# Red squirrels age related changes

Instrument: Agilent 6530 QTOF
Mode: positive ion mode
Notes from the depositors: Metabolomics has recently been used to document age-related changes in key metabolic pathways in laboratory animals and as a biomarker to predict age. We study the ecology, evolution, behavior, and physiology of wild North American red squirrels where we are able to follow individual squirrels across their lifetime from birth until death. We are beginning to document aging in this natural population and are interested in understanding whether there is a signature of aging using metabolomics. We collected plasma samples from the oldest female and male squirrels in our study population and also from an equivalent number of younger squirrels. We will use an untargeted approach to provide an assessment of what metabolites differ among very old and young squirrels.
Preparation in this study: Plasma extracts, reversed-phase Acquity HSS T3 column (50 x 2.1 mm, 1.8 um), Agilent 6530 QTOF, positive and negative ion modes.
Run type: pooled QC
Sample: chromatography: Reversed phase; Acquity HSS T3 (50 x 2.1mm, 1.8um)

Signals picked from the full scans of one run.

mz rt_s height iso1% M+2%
608.447 1377 2.7e3 - -
645.436 1377 2.7e3 - -
463.343 1377 2.6e3 - -
779.543 1377 2.6e3 - -
369.347 1377 2.5e3 - -
536.402 1377 2.4e3 - -
637.438 1377 2.3e3 51 86
615.455 1378 1.3e4 37 -
545.385 1378 1.3e4 - -
544.343 1378 1.1e4 - -
614.439 1378 1.1e4 - -
613.441 1378 1.0e4 - -
549.379 1378 1.0e4 36 -
367.218 1378 9.8e3 - -
836.545 1378 9.3e3 56 40
497.355 1378 8.4e3 33 -
542.326 1378 8.4e3 - -
368.208 1378 8.2e3 - -
625.445 1378 8.0e3 47 45
339.284 1378 7.4e3 - -
384.204 1378 7.2e3 - -
451.241 1378 7.2e3 44 -
631.460 1378 7.1e3 - -
379.204 1378 7.1e3 - -
617.469 1378 7.0e3 - -
410.213 1378 6.0e3 - -
691.495 1378 5.9e3 - -
522.362 1378 5.7e3 - -
858.562 1378 5.5e3 - -
495.347 1378 5.3e3 - -
643.419 1378 5.1e3 50 -
856.565 1378 4.8e3 48 -
267.268 1378 4.3e3 - -
646.458 1378 4.1e3 - -
870.570 1378 4.0e3 53 -
850.542 1378 4.0e3 55 -
459.343 1378 3.9e3 - -
611.428 1378 3.7e3 55 -
405.238 1378 3.7e3 - -
923.664 1378 3.5e3 68 -
668.446 1378 3.4e3 - -
597.426 1378 3.4e3 - -
899.698 1378 3.3e3 - -
507.369 1378 3.3e3 - -
562.389 1378 3.3e3 - -
687.482 1378 3.1e3 - -
832.533 1378 3.0e3 - -
541.381 1378 3.0e3 - -
769.477 1378 3.0e3 75 -
771.644 1378 3.0e3 53 -
565.513 1378 2.7e3 - -
844.562 1378 2.7e3 - -
673.584 1378 2.7e3 - -
475.344 1378 2.7e3 - -
465.361 1378 2.6e3 - -
346.261 1378 2.6e3 - -
669.453 1378 2.6e3 - -
621.449 1378 2.6e3 - -
421.321 1378 2.5e3 - -
480.345 1378 2.5e3 - -
445.231 1378 2.5e3 - -
876.549 1378 2.4e3 - -
479.363 1378 2.4e3 - -
489.355 1378 2.3e3 - -
900.713 1378 2.3e3 - -
874.568 1378 2.3e3 60 -
593.435 1378 2.3e3 - -
849.676 1378 2.3e3 79 -
947.651 1378 2.3e3 - -
828.536 1378 1.4e4 49 27
471.363 1378 1.1e4 - -
559.417 1378 9.8e3 - -
337.270 1378 9.6e3 - -
383.309 1378 9.2e3 - -
515.389 1378 8.0e3 - -
625.585 1378 7.8e3 - -
736.459 1378 7.5e3 46 28
558.405 1378 5.3e3 - -
868.556 1378 5.1e3 55 -
854.551 1378 4.4e3 55 -
806.553 1378 4.3e3 63 -
618.463 1378 3.7e3 - -
442.246 1378 3.6e3 - -
896.562 1378 3.4e3 64 -
880.571 1378 3.1e3 66 -
451.331 1378 3.0e3 - -
589.437 1378 2.9e3 - -
359.313 1378 2.7e3 - -
714.471 1378 2.7e3 - -
325.206 1378 2.6e3 - -
530.370 1378 2.5e3 - -
641.428 1378 2.5e3 - -
648.571 1379 1.4e4 - -
834.528 1379 1.2e4 50 -
642.378 1379 8.4e3 - -
384.207 1379 6.4e3 - -
894.556 1379 3.7e3 - -
572.379 1379 3.0e3 - -
892.554 1379 2.6e3 - -
890.577 1379 2.3e3 - -
619.287 1379 2.3e3 - -
436.808 1379 1.2e4 65 -
181.622 1379 3.6e3 - -
104.107 1379 3.5e3 - -
591.457 1379 2.4e3 - -
883.578 1379 2.4e3 - -
304.665 1380 2.4e3 - -
295.679 1380 1.1e4 35 -
389.200 1380 4.5e3 - -
312.223 1381 1.2e4 48 -
243.210 1381 6.8e3 - -
349.273 1381 6.3e3 - -
181.122 1381 3.0e3 - -
565.405 1381 2.8e3 - -
379.288 1381 3.7e3 - -
453.340 1381 2.4e3 - -
579.424 1382 4.5e3 46 -
309.210 1383 7.0e3 - -
672.437 1383 3.1e3 - -
522.359 1383 3.0e3 - -
468.358 1383 2.9e3 - -
647.943 1383 2.7e3 82 -
441.312 1383 2.6e3 - -
423.308 1383 6.8e3 - -
469.362 1383 6.5e3 - -
350.239 1383 5.2e3 - -
628.414 1383 4.8e3 76 -
650.427 1383 3.6e3 71 -
461.330 1383 3.4e3 - -
625.931 1383 2.7e3 115 -
370.205 1383 2.6e3 - -
419.319 1383 2.5e3 - -
335.256 1384 8.1e3 - -
467.209 1384 6.0e3 - -
584.883 1384 5.2e3 - -
606.897 1384 4.6e3 - -
790.558 1384 4.0e3 - -
603.916 1384 4.0e3 71 -
336.325 1384 3.8e3 - -
581.904 1384 3.6e3 89 -
353.243 1384 9.4e3 - -
562.371 1384 7.5e3 66 -
358.308 1384 7.0e3 34 -
174.117 1384 5.4e3 - -
390.223 1384 5.3e3 - -
559.888 1384 4.9e3 76 -
617.472 1384 4.3e3 - -
563.380 1384 2.6e3 - -
358.198 1384 2.5e3 - -
518.339 1385 9.5e3 27 -
540.356 1385 8.0e3 54 -
269.247 1385 6.9e3 - -
810.526 1385 6.4e3 50 -
537.877 1385 4.0e3 81 -
174.617 1385 3.0e3 - -
475.331 1385 2.6e3 - -
496.336 1385 8.1e3 - -
347.285 1385 7.7e3 - -
496.829 1385 3.6e3 - -
493.849 1385 3.5e3 - -
471.837 1385 3.3e3 - -
523.371 1385 3.1e3 - -
693.458 1385 2.4e3 - -
337.270 1386 6.7e3 - -
788.546 1386 5.9e3 50 -
474.316 1386 5.6e3 - -
452.307 1386 4.5e3 - -
167.010 1386 4.4e3 - -
899.711 1386 3.1e3 - -
205.988 1386 2.9e3 - -
838.563 1386 2.7e3 - -
452.803 1386 2.7e3 - -
837.581 1386 2.5e3 - -
773.665 1386 2.5e3 - -
453.318 1386 2.4e3 - -
439.319 1386 3.4e3 - -
430.293 1386 3.4e3 54 -
793.563 1386 2.8e3 - -
167.070 1386 2.6e3 - -
494.360 1387 3.8e3 47 -
749.540 1387 3.3e3 - -
379.295 1387 2.7e3 - -
144.065 1387 2.6e3 - -
381.223 1387 4.5e3 - -
126.985 1387 3.5e3 - -
705.511 1387 3.2e3 - -
311.238 1388 6.9e3 - -
362.238 1388 6.7e3 54 -
617.462 1388 5.4e3 - -
661.491 1388 3.3e3 49 -
185.108 1388 3.0e3 - -
493.212 1388 2.6e3 - -
566.417 1388 1.0e4 - -
436.342 1388 8.5e3 35 -
803.543 1388 8.2e3 55 21
74.097 1388 6.3e3 - -
425.267 1388 4.9e3 - -
588.400 1388 4.7e3 - -
573.435 1388 4.3e3 - -
529.405 1388 3.6e3 32 -
